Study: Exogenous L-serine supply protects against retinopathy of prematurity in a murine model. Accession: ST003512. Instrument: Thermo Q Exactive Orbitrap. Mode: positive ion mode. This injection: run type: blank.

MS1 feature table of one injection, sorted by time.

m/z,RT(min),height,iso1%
83.0860,5.49,7.7e3,-
226.9467,5.49,7.5e3,-
189.0401,5.49,6.6e3,-
177.1268,5.49,6.1e3,-
406.8722,5.51,4.1e4,-
199.0081,5.51,4.1e4,-
408.8700,5.51,3.7e4,-
107.9669,5.51,3.6e4,-
365.8455,5.51,3.5e4,-
485.8395,5.51,3.4e4,-
487.8375,5.51,3.3e4,-
170.1170,5.51,3.2e4,-
367.8438,5.51,3.2e4,-
119.9936,5.51,2.9e4,-
184.9203,5.51,2.6e4,-
270.9442,5.51,2.0e4,-
224.9484,5.51,1.8e4,-
314.8795,5.51,1.2e4,-
124.1119,5.51,1.1e4,-
179.9772,5.51,1.0e4,-
202.9312,5.51,1.0e4,-
299.2570,5.51,1.0e4,-
126.0596,5.51,9.7e3,-
369.8405,5.51,9.5e3,-
261.9766,5.51,6.5e3,-
151.1113,5.51,6.4e3,-
222.0063,5.51,6.3e3,-
335.9138,5.54,1.8e4,-
259.9810,5.54,1.5e4,-
245.0581,5.54,1.4e4,-
222.0241,5.54,1.1e4,-
140.0451,5.54,9.8e3,-
106.0323,5.54,9.5e3,-
337.9115,5.54,9.0e3,-
272.9426,5.54,8.5e3,-
292.0698,5.54,7.3e3,-
202.1794,5.56,3.0e4,-
188.1273,5.56,1.1e4,-
410.8671,5.56,1.1e4,-
273.0598,5.56,1.0e4,-
